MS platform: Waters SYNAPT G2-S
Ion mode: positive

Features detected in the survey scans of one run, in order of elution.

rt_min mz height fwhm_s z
1.58 104.993 2.1e2 3 -
1.59 157.042 3.3e2 4 -
1.59 172.943 2.0e2 1 -
1.59 197.126 1.4e2 2 -
1.59 281.099 1.0e2 4 -
1.59 348.066 1.2e2 2 -
1.59 150.112 3.9e2 3 -
1.59 126.021 1.9e2 2 -
1.59 83.998 1.2e2 5 -
1.60 348.072 2.4e2 3 -
1.60 149.022 2.2e2 2 -
1.60 258.119 1.3e2 3 -
1.61 170.128 1.7e2 8 -
1.61 84.996 1.6e2 2 -
1.62 240.988 2.5e2 2 -
1.62 254.944 8.2e1 2 -
1.63 161.096 1.7e2 2 -
1.63 175.054 1.5e2 1 -
1.63 181.109 9.4e1 2 -
1.63 261.127 1.7e2 1 -
1.64 149.024 3.3e2 5 -
1.64 104.992 1.1e2 2 -
1.64 129.101 5.9e1 1 -
1.64 214.953 2.4e2 3 -
1.64 170.096 2.1e2 2 -
1.64 101.008 1.4e2 6 -
1.65 197.127 1.9e2 2 -
1.65 163.038 1.4e2 3 -
1.65 83.999 1.0e2 1 -
1.65 150.112 3.4e2 1 -
1.65 161.094 1.3e2 1 -
1.65 172.943 1.0e2 2 -
1.65 429.041 9.0e1 2 -
1.66 157.043 2.6e2 1 -
1.66 182.189 9.9e1 1 -
1.66 219.056 1.6e2 2 -
1.67 768.121 2.5e2 5 1
1.67 214.951 2.1e2 3 -
1.67 212.103 1.1e2 2 -
1.68 157.040 2.4e2 1 -
1.68 262.983 9.9e1 2 -
1.68 187.126 2.0e2 2 -
1.68 429.240 1.1e2 3 -
1.68 180.102 9.7e1 2 -
1.69 142.035 1.3e2 7 -
1.69 171.148 3.3e2 2 -
1.69 122.060 1.2e2 7 -
1.69 143.020 1.0e2 3 -
1.73 152.058 5.1e1 3 -
1.74 102.968 1.2e2 5 -
1.74 111.092 2.9e2 1 -
1.74 155.117 1.5e2 3 -
1.74 154.933 9.1e1 3 -
1.74 126.022 2.3e2 1 -
1.74 177.128 1.8e2 1 -
1.74 380.113 7.3e1 1 -
1.74 220.116 1.1e2 3 -
1.75 161.096 1.9e2 8 -
1.75 170.098 1.1e2 1 -
1.75 413.265 8.7e1 2 -
1.76 172.944 1.3e2 2 -
1.76 170.128 1.4e2 2 -
1.76 240.986 3.1e2 2 -
1.78 139.049 1.4e2 3 -
1.79 125.026 2.4e2 5 -
1.79 183.109 1.8e2 2 -
1.79 384.569 1.7e2 1 -
1.79 199.180 1.5e2 3 -
1.79 187.126 1.8e2 3 -
1.80 149.023 2.5e2 5 -
1.80 140.002 3.2e2 2 -
1.80 170.094 2.1e2 2 -
1.81 126.079 1.7e2 3 -
1.82 157.042 3.0e2 2 -
1.82 244.930 1.1e2 2 -
1.82 413.259 7.7e1 3 -
1.82 183.113 3.1e2 3 -
1.82 171.149 2.0e2 3 -
1.82 143.019 1.3e2 3 -
1.82 177.127 2.1e2 2 -
1.82 142.036 1.9e2 3 -
1.82 262.980 1.3e2 3 -
1.82 179.106 1.3e2 2 -
1.82 279.156 7.3e1 1 -
1.83 121.039 1.4e2 1 -
1.83 101.008 1.5e2 5 -
1.84 154.072 1.7e2 2 -
1.85 256.967 3.4e2 3 -
1.85 197.128 2.6e2 2 -
1.85 768.114 2.4e2 4 -
1.85 140.000 1.7e2 4 -
1.85 385.563 1.3e2 4 -
1.86 180.974 7.1e1 2 -
1.87 102.967 1.4e2 2 -
1.87 355.075 1.0e2 2 -
1.88 158.012 1.9e2 4 -
1.88 136.921 1.1e2 1 -
1.88 133.066 8.7e1 2 -
1.88 261.126 1.5e2 2 -
1.88 165.002 5.6e1 5 -
1.89 199.183 1.4e2 1 -
1.89 429.036 1.4e2 2 -
1.90 183.112 3.5e2 3 -
1.90 125.024 2.0e2 7 -
1.90 175.055 1.2e2 2 -
1.90 769.124 1.0e2 4 -
1.91 149.024 1.9e2 4 -
1.91 338.968 1.1e2 3 -
1.94 143.018 2.0e2 3 -
1.94 172.945 1.5e2 3 -
1.95 111.091 2.6e2 4 -
1.95 136.931 2.4e2 8 -
1.95 768.119 1.0e2 1 -
1.95 214.954 2.3e2 5 -
1.95 132.101 1.4e2 8 -
1.95 104.992 1.2e2 7 -
1.95 262.980 6.5e1 3 -
1.96 101.009 2.6e2 2 -
1.96 219.057 1.4e2 4 -
1.96 150.112 2.9e2 7 -
1.96 157.044 1.4e2 2 -
1.96 126.103 7.0e1 3 -
1.97 281.102 1.3e2 2 -
1.97 105.033 9.7e1 2 -
1.97 240.987 3.6e2 1 -
1.97 136.063 3.3e2 3 -
1.98 384.565 2.1e2 2 -
2.00 197.129 2.3e2 2 -
2.00 177.127 2.2e2 2 -
2.00 183.110 2.6e2 1 -
2.00 199.180 1.8e2 4 -
2.00 101.009 1.7e2 1 -
2.00 403.532 1.6e2 2 -
2.01 200.971 1.2e2 2 -
2.01 301.072 1.1e2 2 -
2.02 508.002 2.5e2 2 -
2.02 150.114 2.1e2 2 -
2.02 219.056 1.0e2 3 -
2.02 126.078 9.9e1 2 -
2.03 104.993 1.4e2 2 -
2.03 158.996 9.1e1 3 -
2.03 210.112 7.1e1 2 -
2.04 125.027 2.5e2 4 -
2.04 99.979 1.8e2 3 -
2.04 187.126 1.1e2 6 -
2.04 233.071 8.1e1 2 -
2.05 197.128 2.4e2 1 -
2.05 158.012 1.2e2 1 -
2.05 768.112 2.0e2 7 -
2.05 136.930 2.7e2 1 -
2.06 240.986 3.4e2 2 -
2.06 128.953 2.4e2 7 -
2.06 84.995 1.8e2 5 -
2.07 182.191 1.3e2 4 -
2.08 157.042 3.5e2 3 -
2.08 175.053 1.4e2 2 -
2.09 126.021 2.3e2 3 -
2.09 197.128 1.5e2 2 -
2.09 143.018 1.4e2 10 -
2.09 403.551 1.3e2 3 -
2.11 140.001 3.6e2 5 -
2.11 101.008 2.5e2 6 -
2.11 172.943 1.9e2 7 -
2.11 142.036 1.2e2 4 -
2.11 214.954 2.6e2 5 -
2.11 278.904 8.9e1 4 -
2.12 137.064 9.4e1 5 -
2.12 91.054 7.9e1 7 -
2.16 240.986 3.0e2 4 -
2.16 219.058 1.1e2 8 -
2.16 301.074 8.2e1 5 -
2.16 136.931 3.0e2 6 -
2.16 150.112 2.8e2 7 -
2.16 132.101 1.7e2 6 -
2.16 159.059 1.4e2 5 -
2.17 171.148 3.1e2 2 -
2.17 187.126 2.1e2 4 -
2.18 140.081 7.9e1 3 -
2.19 99.979 1.3e2 5 -
2.20 214.953 3.5e2 5 -
2.20 508.003 1.6e2 5 -
2.21 122.059 8.7e1 8 -
2.22 210.111 2.1e2 2 -
2.22 768.105 1.1e2 4 -
2.22 170.095 1.8e2 2 -
2.22 177.127 9.1e1 6 -
2.22 134.943 6.4e1 3 -
2.23 768.118 2.0e2 4 -
2.23 84.996 1.3e2 9 -
2.23 301.079 7.8e1 3 -
2.25 170.129 2.6e2 7 -
2.25 158.012 2.0e2 3 -
2.25 137.066 1.5e2 6 -
2.25 171.149 3.2e2 4 -
2.25 260.956 1.4e2 2 -
2.26 152.057 1.4e2 3 -
2.27 105.033 1.2e2 3 -
2.28 296.955 1.4e2 4 -
2.28 143.019 1.2e2 5 -
2.28 183.112 3.5e2 8 -
2.28 122.059 1.8e2 3 -
2.29 111.091 2.4e2 2 -
2.29 177.957 5.8e1 3 -
2.30 128.953 2.4e2 8 -
2.30 161.097 1.8e2 7 -
2.30 104.992 7.7e1 5 -
2.32 112.922 1.1e2 9 -
2.32 187.125 1.1e2 7 -
2.33 175.052 1.1e2 7 -
2.36 163.038 1.5e2 4 -
2.37 126.077 1.1e2 6 -
2.38 281.099 1.5e2 7 -
2.38 429.040 6.7e1 2 -
2.38 101.008 2.2e2 6 -
2.39 150.112 3.3e2 3 -
2.39 149.023 2.9e2 9 -
2.39 129.103 1.6e2 5 -
2.39 83.999 1.5e2 7 -
2.40 161.094 1.7e2 8 -
2.41 158.012 1.3e2 8 -
2.42 261.124 1.8e2 2 -
2.42 84.995 1.3e2 5 -
2.43 180.975 6.6e1 4 -
2.44 508.002 1.4e2 8 -
2.44 219.057 1.2e2 4 -
2.44 152.057 8.3e1 4 -
2.45 99.979 2.5e2 3 -
2.45 197.128 2.2e2 10 -
2.45 143.017 1.3e2 2 -
2.45 104.992 6.3e1 5 -
2.46 384.565 2.9e2 6 -
2.46 101.008 2.5e2 2 -
2.47 135.044 1.2e2 4 -
2.47 187.126 1.4e2 4 -
2.47 254.946 1.3e2 8 -
2.48 132.102 1.8e2 8 -
2.48 137.065 1.2e2 9 -
2.50 197.127 2.0e2 4 -
2.50 83.999 1.1e2 4 -
2.50 338.968 9.4e1 2 -
2.50 391.282 8.7e1 5 -
2.51 122.058 1.0e2 8 -
2.51 196.082 7.4e1 6 -
2.52 170.096 2.8e2 6 -
2.53 101.008 2.7e2 4 -
2.53 84.995 2.4e2 3 -
2.53 179.106 1.3e2 7 -
2.54 164.127 8.6e1 6 -
2.57 125.025 2.9e2 4 -
2.57 142.034 2.7e2 5 -
2.57 219.057 1.4e2 6 -
2.58 240.987 2.0e2 5 -
2.58 149.025 1.9e2 6 -
2.59 105.033 1.4e2 4 -
2.60 122.061 2.2e2 4 -
2.60 338.963 1.8e2 6 -
2.60 175.052 1.2e2 9 -
2.62 158.997 1.3e2 4 -
2.62 199.181 1.2e2 3 -
2.62 768.113 1.1e2 5 -
2.63 152.055 1.2e2 3 -
2.63 125.027 9.7e1 2 -
2.64 126.022 3.2e2 5 -
2.66 102.969 2.0e2 7 -
2.66 143.018 1.5e2 4 -
2.66 219.173 1.2e2 4 -
2.67 125.024 2.8e2 3 -
2.67 161.096 1.4e2 16 -
2.69 214.952 1.8e2 5 -
2.70 128.953 3.0e2 7 -
2.70 429.040 1.5e2 3 -
2.70 216.947 6.7e1 6 -
2.70 130.933 1.6e2 4 -
2.72 111.092 3.6e2 4 -
2.72 219.057 1.6e2 6 -
2.73 384.560 2.6e2 3 -
2.73 126.076 1.2e2 6 -
2.74 140.002 3.8e2 9 -
2.74 195.121 1.3e2 11 -
2.74 199.179 1.0e2 8 -
2.74 296.955 9.1e1 8 -
2.77 384.565 1.6e2 7 -
2.77 105.034 9.7e1 8 -
2.79 172.943 2.6e2 15 -
2.79 508.002 1.2e2 4 -
2.80 214.952 1.7e2 5 -
2.80 261.124 8.6e1 7 -
2.80 139.050 2.1e2 3 -
2.80 768.114 1.5e2 9 -
2.82 132.102 1.5e2 4 -
2.84 157.044 1.7e2 3 -
2.85 136.931 3.0e2 16 -
2.85 170.097 2.2e2 2 -
2.85 145.098 2.1e2 2 -
2.85 199.181 1.4e2 4 -
2.85 159.056 1.3e2 6 -
2.85 199.977 1.3e2 3 -
2.85 413.564 6.3e1 5 -
2.86 150.112 3.1e2 3 -
2.86 158.013 2.0e2 5 -
2.88 130.931 1.1e2 3 -
2.88 187.143 7.4e1 3 -
2.88 177.127 1.8e2 18 -
2.89 214.953 2.8e2 5 -
2.89 149.023 2.2e2 12 -
2.89 143.020 2.2e2 2 -
2.89 170.127 2.1e2 2 -
2.89 171.151 1.9e2 6 -
2.89 391.277 6.1e1 4 -
2.90 175.053 1.6e2 2 -
2.91 126.021 2.3e2 3 -
2.92 105.034 2.9e2 5 -
2.92 171.148 2.9e2 5 -
2.92 100.972 6.9e1 6 -
2.93 150.112 4.0e2 7 -
2.94 126.022 2.2e2 8 -
2.94 281.097 1.7e2 6 -
2.95 194.120 3.6e2 7 -
2.95 125.025 2.7e2 12 -
2.95 101.008 2.2e2 7 -
2.95 156.966 1.5e2 8 -
2.95 122.060 1.3e2 6 -
3.00 91.053 1.9e2 6 -
3.00 199.182 1.3e2 5 -
3.00 158.996 1.1e2 10 -
3.00 84.995 1.9e2 11 -
3.01 428.040 3.0e2 6 -
3.01 159.058 1.5e2 3 -
3.02 99.979 2.1e2 7 -
3.03 149.024 3.1e2 4 -
3.04 172.940 1.5e2 9 -
3.04 142.035 1.2e2 7 -
3.05 111.091 2.6e2 5 -
3.05 170.129 1.8e2 8 -
3.05 170.094 1.0e2 7 -
3.05 768.111 9.8e1 4 -
3.06 83.999 2.6e2 3 -
3.06 126.077 1.4e2 2 -
3.06 219.057 1.3e2 9 -
3.06 507.999 1.3e2 3 -
3.06 260.957 8.5e1 4 -
3.07 161.096 1.9e2 6 -
3.07 130.934 1.7e2 7 -
3.07 214.953 3.3e2 8 -
3.07 200.972 2.0e2 5 -
3.08 171.150 3.0e2 16 -
3.08 768.123 1.5e2 3 -
3.10 199.180 1.2e2 4 -
3.10 192.888 6.5e1 3 -
3.11 102.969 2.5e2 3 -
3.11 187.125 1.4e2 6 -
3.11 179.107 1.8e2 6 -
3.13 170.097 1.6e2 4 -
3.13 214.955 1.5e2 3 -
3.19 159.057 9.7e1 7 -
3.20 101.007 3.1e2 6 -
3.20 128.953 1.9e2 5 -
3.23 180.976 1.4e2 7 -
3.24 172.943 2.4e2 13 -
3.24 261.126 1.4e2 3 -
3.25 149.021 2.3e2 7 -
3.25 173.077 7.6e1 3 -
3.26 142.034 2.3e2 4 -
3.26 158.014 8.1e1 5 -
3.27 139.050 2.5e2 4 -
3.27 105.033 1.4e2 7 -
3.27 132.101 5.9e1 4 -
3.28 195.123 1.5e2 4 -
3.28 198.976 1.4e2 11 -
3.28 187.144 1.3e2 6 -
3.29 157.041 3.3e2 3 -
3.29 84.995 2.1e2 5 -
3.30 240.987 2.8e2 5 -
3.30 177.127 2.7e2 6 -
3.30 410.021 1.2e2 4 -
3.31 260.958 1.1e2 2 -
3.32 170.129 1.7e2 5 -
3.32 242.986 1.2e2 3 -
3.32 143.018 1.3e2 4 -
3.32 175.053 6.0e1 6 -
3.33 157.043 2.5e2 4 -
3.33 429.038 1.8e2 5 -
3.34 125.025 2.6e2 2 -
3.35 592.060 5.7e1 5 -
3.36 406.071 2.6e2 7 -
3.36 240.984 2.2e2 4 -
3.39 161.096 1.6e2 8 -
3.40 183.112 3.7e2 13 -
3.40 435.529 1.2e2 8 -
3.41 128.954 1.7e2 8 -
3.41 405.085 1.5e2 7 -
3.41 132.101 1.1e2 4 -
3.43 170.129 2.1e2 6 -
3.43 197.127 1.9e2 6 -
3.43 200.972 1.3e2 6 -
3.43 219.056 8.0e1 7 -
3.44 135.044 9.2e1 4 -
3.45 172.944 2.3e2 5 -
3.45 99.978 2.2e2 14 -
3.45 159.059 1.7e2 8 -
